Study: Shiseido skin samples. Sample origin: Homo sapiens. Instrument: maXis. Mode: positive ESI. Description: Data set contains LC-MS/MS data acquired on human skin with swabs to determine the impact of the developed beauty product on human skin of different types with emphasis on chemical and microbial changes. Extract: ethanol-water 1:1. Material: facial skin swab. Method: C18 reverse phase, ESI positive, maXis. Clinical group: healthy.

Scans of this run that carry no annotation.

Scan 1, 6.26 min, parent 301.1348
|mz|Relative intensity|
|:---|:---|
|183.179|8|
|215.101|7|
|240.201|9|
|252.912|6|
|273.153|10|
|275.152|10|
|280.948|15|
|283.149|10|
|299.089|7|
|301.139|100|

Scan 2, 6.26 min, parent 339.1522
|mz|Relative intensity|
|:---|:---|
|140.071|18|
|196.087|22|
|233.078|14|
|239.123|18|
|291.120|16|
|309.135|32|
|311.922|15|
|337.204|19|
|337.233|21|
|339.157|100|

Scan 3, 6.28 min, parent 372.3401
|mz|Relative intensity|
|:---|:---|
|283.261|100|
|284.265|17|

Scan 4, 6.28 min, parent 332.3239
|mz|Relative intensity|
|:---|:---|
|83.085|21|
|91.056|59|
|140.092|19|
|177.900|22|
|240.269|100|
|241.270|21|
|293.169|20|
|307.880|17|
|314.143|18|
|315.214|15|

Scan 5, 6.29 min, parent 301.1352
|mz|Relative intensity|
|:---|:---|
|133.088|75|
|133.102|89|
|197.010|57|
|210.936|59|
|230.117|100|
|243.086|61|
|254.877|63|
|271.334|73|
|283.168|72|
|285.279|48|

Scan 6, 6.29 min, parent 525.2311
|mz|Relative intensity|
|:---|:---|
|227.200|100|
|228.202|18|
|309.267|14|
|331.214|25|
|375.231|16|
|419.264|24|
|429.942|14|
|445.287|27|
|463.292|15|
|509.363|18|

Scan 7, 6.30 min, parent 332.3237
|mz|Relative intensity|
|:---|:---|
|91.054|40|
|91.089|16|
|136.113|22|
|198.140|11|
|206.242|13|
|240.266|100|
|241.272|82|
|256.248|16|
|273.873|11|
|309.911|10|

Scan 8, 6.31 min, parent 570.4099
|mz|Relative intensity|
|:---|:---|
|227.202|100|
|253.913|24|
|255.229|29|
|309.274|28|
|317.083|26|
|391.357|26|
|454.896|24|
|481.869|22|
|489.320|52|
|553.409|23|

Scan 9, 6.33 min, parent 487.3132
|mz|Relative intensity|
|:---|:---|
|110.107|47|
|195.159|40|
|226.130|55|
|251.202|40|
|270.164|39|
|309.277|71|
|330.207|46|
|387.839|46|
|407.345|100|
|453.401|40|

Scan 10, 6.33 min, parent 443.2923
|mz|Relative intensity|
|:---|:---|
|218.144|12|
|239.075|14|
|302.191|14|
|313.205|12|
|341.835|14|
|380.849|15|
|413.307|12|
|419.175|26|
|420.193|16|
|443.295|100|

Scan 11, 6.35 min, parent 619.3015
|mz|Relative intensity|
|:---|:---|
|89.062|5|
|101.058|4|
|430.336|4|
|476.319|6|
|499.359|9|
|522.199|6|
|542.614|4|
|584.361|5|
|599.659|4|
|619.309|100|

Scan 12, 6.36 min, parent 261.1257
|mz|Relative intensity|
|:---|:---|
|97.100|14|
|125.131|10|
|134.019|13|
|147.114|4|
|162.005|12|
|165.015|9|
|197.227|12|
|242.942|9|
|247.917|11|
|261.129|100|

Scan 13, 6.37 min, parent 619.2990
|mz|Relative intensity|
|:---|:---|
|169.196|39|
|195.065|48|
|253.221|37|
|281.248|51|
|350.855|34|
|395.790|45|
|458.828|39|
|499.351|100|
|535.351|34|
|617.408|53|

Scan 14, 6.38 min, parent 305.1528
|mz|Relative intensity|
|:---|:---|
|187.146|8|
|189.977|10|
|266.902|12|
|279.086|10|
|288.985|13|
|305.153|100|

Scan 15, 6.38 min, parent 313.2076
|mz|Relative intensity|
|:---|:---|
|161.021|16|
|239.902|21|
|252.191|18|
|253.230|13|
|275.154|17|
|295.082|14|
|311.210|17|
|313.209|100|

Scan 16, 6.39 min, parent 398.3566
|mz|Relative intensity|
|:---|:---|
|150.023|16|
|240.053|10|
|266.194|9|
|267.158|16|
|309.276|100|
|310.285|29|
|357.236|14|
|380.896|11|
|381.313|11|
|389.371|11|

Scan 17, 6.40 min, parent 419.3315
|mz|Relative intensity|
|:---|:---|
|121.101|33|
|149.132|25|
|153.103|31|
|161.126|33|
|175.145|28|
|177.157|37|
|299.272|100|
|359.307|77|
|401.161|26|
|417.252|30|

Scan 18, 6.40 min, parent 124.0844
|mz|Relative intensity|
|:---|:---|
|105.004|15|
|106.960|9|
|124.086|100|

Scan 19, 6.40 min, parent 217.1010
|mz|Relative intensity|
|:---|:---|
|157.079|12|
|201.038|9|
|215.070|11|
|217.104|100|

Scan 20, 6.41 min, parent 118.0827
|mz|Relative intensity|
|:---|:---|
|117.082|13|
|118.086|100|
|118.151|16|

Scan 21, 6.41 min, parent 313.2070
|mz|Relative intensity|
|:---|:---|
|149.060|66|
|159.019|72|
|167.144|64|
|174.915|86|
|176.032|66|
|223.205|73|
|271.002|83|
|293.990|100|
|294.321|61|
|294.940|81|

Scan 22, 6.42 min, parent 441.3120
|mz|Relative intensity|
|:---|:---|
|159.018|80|
|188.093|94|
|211.778|81|
|330.188|73|
|341.319|82|
|370.813|84|
|376.893|87|
|381.288|100|
|415.262|74|
|439.149|82|

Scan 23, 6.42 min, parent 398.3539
|mz|Relative intensity|
|:---|:---|
|95.087|12|
|194.931|13|
|225.128|14|
|249.165|12|
|300.899|15|
|309.276|100|
|310.282|36|
|310.905|13|
|328.920|14|
|339.216|12|

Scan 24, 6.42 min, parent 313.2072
|mz|Relative intensity|
|:---|:---|
|113.851|17|
|149.057|100|
|208.018|91|
|311.117|60|
|311.215|49|

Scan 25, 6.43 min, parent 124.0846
|mz|Relative intensity|
|:---|:---|
|123.119|23|
|123.950|24|
|124.035|38|
|124.056|16|
|124.087|100|

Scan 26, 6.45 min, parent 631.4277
|mz|Relative intensity|
|:---|:---|
|87.042|61|
|133.087|100|
|227.201|73|
|337.229|47|
|439.169|56|
|461.272|64|
|549.320|63|
|555.428|58|
|618.075|61|
|629.370|50|

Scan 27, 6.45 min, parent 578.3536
|mz|Relative intensity|
|:---|:---|
|89.060|7|
|213.219|5|
|241.213|6|
|567.366|6|
|575.351|7|
|575.412|5|
|575.859|13|
|575.888|10|
|576.365|6|
|578.361|100|

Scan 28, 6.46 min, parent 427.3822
|mz|Relative intensity|
|:---|:---|
|324.325|100|
|325.326|30|
|425.183|5|
|427.387|34|

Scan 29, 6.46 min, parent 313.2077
|mz|Relative intensity|
|:---|:---|
|107.965|10|
|174.070|12|
|225.068|11|
|234.105|9|
|264.075|6|
|277.073|8|
|293.896|8|
|295.229|10|
|313.212|100|

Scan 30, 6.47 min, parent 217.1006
|mz|Relative intensity|
|:---|:---|
|124.045|11|
|197.235|4|
|201.069|9|
|217.104|100|

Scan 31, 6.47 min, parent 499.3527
|mz|Relative intensity|
|:---|:---|
|89.059|100|
|107.073|58|
|133.081|79|
|177.115|95|
|221.143|50|
|376.465|51|
|394.966|55|
|446.868|50|
|468.851|49|
|476.290|55|

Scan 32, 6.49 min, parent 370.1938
|mz|Relative intensity|
|:---|:---|
|107.068|26|
|149.023|100|
|150.025|11|
|167.031|8|
|233.115|29|
|268.099|20|
|268.189|7|
|269.101|7|
|322.307|6|
|345.193|6|

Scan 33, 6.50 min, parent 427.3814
|mz|Relative intensity|
|:---|:---|
|147.069|14|
|301.203|26|
|323.869|10|
|324.323|100|
|325.322|14|
|357.852|12|
|387.197|13|
|405.866|11|
|417.837|14|
|425.271|22|

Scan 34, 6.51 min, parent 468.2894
|mz|Relative intensity|
|:---|:---|
|89.058|49|
|133.085|100|
|254.137|37|
|283.174|59|
|333.183|46|
|373.223|41|
|457.302|35|
|465.293|41|
|465.788|72|
|466.298|37|

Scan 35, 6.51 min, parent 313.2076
|mz|Relative intensity|
|:---|:---|
|205.090|59|
|228.953|63|
|235.023|56|
|263.078|61|
|289.167|100|
|297.156|46|

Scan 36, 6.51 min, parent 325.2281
|mz|Relative intensity|
|:---|:---|
|152.057|100|
|177.110|51|
|193.016|57|
|241.140|51|
|258.118|72|
|272.885|62|
|302.168|43|
|308.923|95|
|323.136|43|
|323.217|45|

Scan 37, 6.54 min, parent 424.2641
|mz|Relative intensity|
|:---|:---|
|143.069|63|
|195.125|46|
|207.050|44|
|251.082|49|
|270.922|42|
|339.259|52|
|407.328|60|
|421.293|80|
|421.763|76|
|422.265|100|

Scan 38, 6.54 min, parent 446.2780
|mz|Relative intensity|
|:---|:---|
|174.067|93|
|177.115|100|
|185.029|62|
|253.900|67|
|264.089|64|
|402.303|61|
|408.304|68|
|423.229|70|
|443.327|81|
|444.352|60|

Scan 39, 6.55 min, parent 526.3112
|mz|Relative intensity|
|:---|:---|
|104.113|16|
|131.068|18|
|155.105|19|
|227.197|93|
|228.206|28|
|263.922|20|
|444.089|18|
|507.506|16|
|523.828|18|
|526.318|100|

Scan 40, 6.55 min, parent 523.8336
|mz|Relative intensity|
|:---|:---|
|227.199|100|
|256.960|15|
|373.295|15|
|451.507|15|
|486.807|16|
|507.505|20|
|507.653|20|
|510.005|15|
|521.427|22|
|521.454|23|

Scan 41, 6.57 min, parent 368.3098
|mz|Relative intensity|
|:---|:---|
|112.110|14|
|187.151|6|
|211.201|17|
|228.231|17|
|241.070|6|
|308.167|7|
|322.312|64|
|323.308|12|
|342.864|7|
|368.314|100|

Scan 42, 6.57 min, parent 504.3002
|mz|Relative intensity|
|:---|:---|
|134.925|25|
|227.194|31|
|283.155|29|
|335.152|33|
|469.433|27|
|470.018|34|
|472.514|34|
|491.689|26|
|501.336|100|
|504.307|40|

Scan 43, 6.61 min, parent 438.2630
|mz|Relative intensity|
|:---|:---|
|105.069|8|
|227.202|39|
|228.207|10|
|240.183|8|
|243.163|8|
|348.262|8|
|435.761|15|
|436.175|8|
|436.270|15|
|438.268|100|

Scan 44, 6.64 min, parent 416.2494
|mz|Relative intensity|
|:---|:---|
|108.084|63|
|147.081|56|
|183.172|100|
|227.204|64|
|252.934|59|
|269.181|62|
|379.172|66|
|396.184|64|
|408.012|56|
|413.175|62|

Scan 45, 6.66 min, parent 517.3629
|mz|Relative intensity|
|:---|:---|
|123.041|43|
|259.898|50|
|331.914|52|
|420.903|45|
|447.191|44|
|459.298|52|
|500.954|100|
|502.030|50|
|514.228|45|
|515.463|70|

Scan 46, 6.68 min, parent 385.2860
|mz|Relative intensity|
|:---|:---|
|142.935|13|
|157.080|15|
|267.126|12|
|273.885|11|
|288.898|13|
|310.914|9|
|367.191|6|
|383.184|100|
|383.375|11|

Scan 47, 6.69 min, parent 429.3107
|mz|Relative intensity|
|:---|:---|
|155.104|92|
|315.211|70|
|324.324|100|
|341.241|86|
|359.231|66|
|390.735|56|
|395.180|97|
|413.189|91|
|416.026|70|
|427.306|67|

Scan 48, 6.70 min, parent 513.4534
|mz|Relative intensity|
|:---|:---|
|364.351|5|
|391.367|9|
|392.354|16|
|393.357|6|
|424.377|34|
|425.378|15|
|481.436|100|
|482.438|28|
|483.442|5|
|495.452|6|

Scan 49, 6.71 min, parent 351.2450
|mz|Relative intensity|
|:---|:---|
|188.121|17|
|259.116|11|
|292.952|13|
|294.223|11|
|297.251|8|
|323.022|19|
|327.136|17|
|349.183|43|
|349.241|13|
|351.247|100|

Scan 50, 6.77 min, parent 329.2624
|mz|Relative intensity|
|:---|:---|
|82.075|25|
|219.209|24|
|237.221|100|
|242.074|34|
|255.233|40|
|309.914|29|
|311.202|30|
|311.269|29|
|327.210|30|
|327.374|29|

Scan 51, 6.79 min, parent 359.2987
|mz|Relative intensity|
|:---|:---|
|109.100|69|
|135.113|26|
|149.133|33|
|175.143|42|
|189.161|35|
|203.177|30|
|217.191|25|
|243.208|31|
|299.271|100|
|300.270|31|

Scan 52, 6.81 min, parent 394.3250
|mz|Relative intensity|
|:---|:---|
|97.122|59|
|113.129|48|
|219.215|66|
|233.183|57|
|266.247|50|
|295.808|58|
|348.327|100|
|349.328|69|
|353.911|60|
|355.225|48|

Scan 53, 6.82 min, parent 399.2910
|mz|Relative intensity|
|:---|:---|
|197.085|17|
|311.292|100|
|311.325|17|
|312.299|30|
|339.267|52|
|340.266|19|
|365.397|19|
|375.870|16|
|377.151|22|
|397.290|20|

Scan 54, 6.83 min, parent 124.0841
|mz|Relative intensity|
|:---|:---|
|123.089|43|
|124.086|100|
|124.435|5|

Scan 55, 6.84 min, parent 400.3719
|mz|Relative intensity|
|:---|:---|
|123.114|9|
|147.073|8|
|311.295|77|
|312.293|11|
|313.301|11|
|315.838|8|
|339.268|9|
|378.200|10|
|385.289|12|
|400.376|100|

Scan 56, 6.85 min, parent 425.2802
|mz|Relative intensity|
|:---|:---|
|153.114|68|
|263.233|78|
|283.888|86|
|315.839|52|
|332.905|72|
|384.250|94|
|389.841|59|
|391.847|51|
|417.323|100|
|421.224|55|

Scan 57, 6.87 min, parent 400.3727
|mz|Relative intensity|
|:---|:---|
|174.077|8|
|231.115|6|
|267.122|6|
|291.894|7|
|304.296|5|
|311.293|100|
|312.295|22|
|316.191|6|
|321.115|5|
|385.304|6|

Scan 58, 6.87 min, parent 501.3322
|mz|Relative intensity|
|:---|:---|
|123.043|9|
|269.249|12|
|281.065|9|
|281.955|11|
|315.798|13|
|347.142|9|
|393.057|10|
|461.837|9|
|499.338|11|
|501.336|100|

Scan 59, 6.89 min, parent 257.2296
|mz|Relative intensity|
|:---|:---|
|90.092|23|
|210.182|4|
|224.199|7|
|225.208|100|
|226.211|7|
|238.215|8|
|241.220|36|
|252.232|7|

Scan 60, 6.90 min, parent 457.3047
|mz|Relative intensity|
|:---|:---|
|201.163|32|
|244.230|30|
|264.900|43|
|307.222|60|
|327.164|36|
|399.327|33|
|407.002|52|
|439.202|100|
|452.295|31|
|455.327|48|

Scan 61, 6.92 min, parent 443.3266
|mz|Relative intensity|
|:---|:---|
|107.085|29|
|147.116|31|
|213.169|29|
|253.910|31|
|301.146|28|
|364.354|37|
|401.350|31|
|423.210|34|
|424.379|100|
|441.316|52|

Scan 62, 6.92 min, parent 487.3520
|mz|Relative intensity|
|:---|:---|
|113.064|28|
|233.866|54|
|293.902|49|
|334.191|29|
|409.220|34|
|427.209|100|
|430.807|30|
|484.307|31|
|485.320|85|
|485.361|49|

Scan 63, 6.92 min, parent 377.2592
|mz|Relative intensity|
|:---|:---|
|227.007|26|
|279.978|24|
|281.102|24|
|289.046|26|
|292.247|29|
|302.187|32|
|357.889|28|
|358.267|20|
|375.292|24|
|377.257|100|

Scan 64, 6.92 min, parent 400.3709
|mz|Relative intensity|
|:---|:---|
|95.085|9|
|217.159|11|
|232.934|8|
|283.247|7|
|309.277|7|
|311.295|100|
|312.292|26|
|319.051|7|
|320.316|7|
|384.258|6|

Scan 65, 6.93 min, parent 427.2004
|mz|Relative intensity|
|:---|:---|
|255.045|82|
|269.177|98|
|274.889|52|
|347.245|85|
|361.845|80|
|372.855|100|
|373.860|70|
|387.841|84|
|397.293|63|
|425.289|71|

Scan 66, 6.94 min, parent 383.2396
|mz|Relative intensity|
|:---|:---|
|107.069|100|
|124.990|25|
|147.116|30|
|197.235|22|
|227.075|24|
|299.069|19|
|303.286|94|
|318.165|23|
|319.173|26|
|337.899|28|

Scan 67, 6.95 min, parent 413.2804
|mz|Relative intensity|
|:---|:---|
|169.097|39|
|184.054|85|
|267.909|47|
|270.875|88|
|296.291|100|
|355.752|72|
|355.995|46|
|375.306|62|
|384.063|75|
|387.233|61|

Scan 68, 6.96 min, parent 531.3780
|mz|Relative intensity|
|:---|:---|
|144.082|37|
|189.159|44|
|233.084|68|
|255.880|44|
|303.183|89|
|326.862|40|
|367.718|38|
|371.791|36|
|404.751|44|
|529.351|100|

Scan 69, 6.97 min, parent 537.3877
|mz|Relative intensity|
|:---|:---|
|89.058|13|
|213.068|10|
|251.094|10|
|255.230|100|
|256.229|13|
|281.241|10|
|283.175|15|
|303.189|16|
|311.293|29|
|351.880|10|

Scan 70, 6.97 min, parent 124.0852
|mz|Relative intensity|
|:---|:---|
|123.114|11|
|124.034|4|
|124.086|100|

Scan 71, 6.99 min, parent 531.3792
|mz|Relative intensity|
|:---|:---|
|233.057|6|
|233.232|5|
|235.079|6|
|303.181|5|
|311.295|10|
|312.301|11|
|419.223|6|
|480.476|5|
|529.355|19|
|531.384|100|

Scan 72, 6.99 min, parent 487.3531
|mz|Relative intensity|
|:---|:---|
|157.025|16|
|173.124|23|
|250.992|21|
|367.399|21|
|368.882|22|
|427.237|15|
|445.343|20|
|474.331|16|
|485.109|100|
|485.150|15|

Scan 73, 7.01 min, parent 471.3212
|mz|Relative intensity|
|:---|:---|
|243.131|87|
|251.085|79|
|274.846|96|
|278.909|100|
|289.181|69|
|318.337|94|
|364.237|85|
|396.821|88|
|448.837|78|
|469.450|99|

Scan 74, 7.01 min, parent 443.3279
|mz|Relative intensity|
|:---|:---|
|89.063|4|
|151.104|4|
|347.309|12|
|348.312|5|
|395.703|3|
|403.133|2|
|424.378|6|
|425.372|5|
|427.302|2|
|443.332|100|

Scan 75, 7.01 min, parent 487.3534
|mz|Relative intensity|
|:---|:---|
|277.349|26|
|307.123|19|
|345.331|14|
|363.230|20|
|406.275|14|
|406.835|14|
|434.805|16|
|484.437|29|
|485.120|100|
|485.424|16|

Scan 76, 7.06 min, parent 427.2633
|mz|Relative intensity|
|:---|:---|
|133.084|22|
|151.096|55|
|152.098|14|
|208.943|14|
|263.882|13|
|314.820|11|
|319.184|13|
|339.318|13|
|347.313|100|
|425.488|12|

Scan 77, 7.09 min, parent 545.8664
|mz|Relative intensity|
|:---|:---|
|133.083|100|
|177.110|59|
|255.231|68|
|281.269|42|
|285.277|40|
|332.204|42|
|471.329|50|
|532.831|52|
|537.340|48|
|540.978|52|

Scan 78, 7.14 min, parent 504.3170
|mz|Relative intensity|
|:---|:---|
|131.065|10|
|133.085|28|
|228.148|10|
|255.230|100|
|256.235|16|
|282.874|10|
|311.291|20|
|501.378|23|
|502.345|12|
|502.383|21|

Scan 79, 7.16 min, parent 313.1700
|mz|Relative intensity|
|:---|:---|
|76.075|5|
|159.124|4|
|161.131|5|
|199.053|6|
|207.028|6|
|283.262|4|
|292.077|4|
|311.106|5|
|311.190|3|
|313.174|100|

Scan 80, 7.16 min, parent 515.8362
|mz|Relative intensity|
|:---|:---|
|83.089|22|
|89.057|25|
|134.086|25|
|218.118|21|
|255.228|37|
|289.093|21|
|398.849|23|
|435.366|100|
|453.257|30|
|507.500|40|

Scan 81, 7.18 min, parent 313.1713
|mz|Relative intensity|
|:---|:---|
|165.174|33|
|173.020|19|
|249.076|29|
|259.113|24|
|274.109|35|
|292.123|21|
|294.171|19|
|303.233|19|
|311.195|39|
|313.175|100|

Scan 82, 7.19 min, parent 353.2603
|mz|Relative intensity|
|:---|:---|
|217.032|2|
|238.050|1|
|284.126|1|
|311.192|2|
|315.176|1|
|329.160|2|
|331.300|2|
|334.951|1|
|349.303|1|
|353.265|100|

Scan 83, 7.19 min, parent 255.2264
|mz|Relative intensity|
|:---|:---|
|85.098|11|
|95.084|13|
|107.081|13|
|129.090|14|
|135.115|14|
|153.129|13|
|199.170|14|
|219.209|54|
|237.219|100|
|255.226|12|

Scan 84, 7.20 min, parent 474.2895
|mz|Relative intensity|
|:---|:---|
|133.081|37|
|247.088|35|
|271.923|34|
|281.242|100|
|283.187|50|
|283.257|76|
|307.180|51|
|331.216|41|
|368.734|51|
|392.348|35|

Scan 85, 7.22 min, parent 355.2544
|mz|Relative intensity|
|:---|:---|
|149.129|6|
|245.227|6|
|295.196|7|
|298.279|5|
|313.284|5|
|324.349|6|
|325.243|6|
|331.303|11|
|341.216|6|
|353.266|100|

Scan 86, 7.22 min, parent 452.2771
|mz|Relative intensity|
|:---|:---|
|151.086|24|
|161.134|26|
|187.098|28|
|231.018|24|
|255.229|83|
|256.231|100|
|310.317|33|
|329.884|33|
|335.736|27|
|366.401|43|

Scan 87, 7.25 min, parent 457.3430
|mz|Relative intensity|
|:---|:---|
|169.159|5|
|203.095|4|
|242.205|4|
|265.065|4|
|313.271|8|
|368.223|5|
|385.700|4|
|429.989|4|
|455.332|13|
|457.348|100|

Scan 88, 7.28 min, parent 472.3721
|mz|Relative intensity|
|:---|:---|
|105.083|100|
|107.087|86|
|140.066|81|
|158.117|81|
|244.006|85|
|264.063|79|
|268.194|74|
|405.325|97|
|429.302|97|
|453.342|95|

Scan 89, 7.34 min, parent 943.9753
|mz|Relative intensity|
|:---|:---|
|165.090|7|
|348.159|8|
|502.295|8|
|753.242|9|
|802.670|8|
|888.724|8|
|900.573|13|
|902.092|12|
|941.586|7|
|943.987|100|

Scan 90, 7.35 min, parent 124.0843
|mz|Relative intensity|
|:---|:---|
|106.001|6|
|124.086|100|

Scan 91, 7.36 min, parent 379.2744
|mz|Relative intensity|
|:---|:---|
|93.067|7|
|229.035|5|
|230.194|6|
|317.842|2|
|337.208|6|
|339.156|3|
|377.359|4|
|379.279|100|

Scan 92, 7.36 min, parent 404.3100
|mz|Relative intensity|
|:---|:---|
|140.037|57|
|171.139|24|
|236.856|8|
|237.184|11|
|255.169|10|
|318.234|14|
|333.164|11|
|376.052|9|
|384.302|12|
|404.313|100|

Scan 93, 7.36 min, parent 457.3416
|mz|Relative intensity|
|:---|:---|
|129.064|12|
|209.045|14|
|219.208|14|
|283.267|13|
|305.217|16|
|313.277|13|
|314.263|11|
|436.829|13|
|455.270|16|
|455.334|100|

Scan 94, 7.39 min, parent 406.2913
|mz|Relative intensity|
|:---|:---|
|80.947|13|
|140.037|100|
|212.053|11|
|264.835|8|
|322.239|9|
|324.322|9|
|341.254|8|
|347.301|8|

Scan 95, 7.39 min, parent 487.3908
|mz|Relative intensity|
|:---|:---|
|110.095|55|
|147.116|53|
|153.102|65|
|218.871|44|
|295.899|43|
|367.349|46|
|427.369|100|
|436.283|49|
|485.124|39|
|485.346|59|

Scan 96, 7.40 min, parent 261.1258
|mz|Relative intensity|
|:---|:---|
|157.888|46|
|184.880|74|
|190.002|64|
|242.887|100|

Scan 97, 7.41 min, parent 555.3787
|mz|Relative intensity|
|:---|:---|
|89.059|5|
|133.088|5|
|162.090|5|
|187.046|5|
|283.258|5|
|309.277|4|
|311.288|4|
|507.773|5|
|544.894|4|
|555.387|100|

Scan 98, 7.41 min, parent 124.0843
|mz|Relative intensity|
|:---|:---|
|107.058|10|
|124.086|100|

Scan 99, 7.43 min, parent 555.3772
|mz|Relative intensity|
|:---|:---|
|95.079|7|
|133.085|9|
|257.236|7|
|327.191|9|
|364.859|10|
|433.259|7|
|454.970|7|
|470.247|8|
|513.332|6|
|555.384|100|

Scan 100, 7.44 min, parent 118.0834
|mz|Relative intensity|
|:---|:---|
|116.971|15|
|117.096|17|
|118.036|15|
|118.063|17|
|118.085|100|
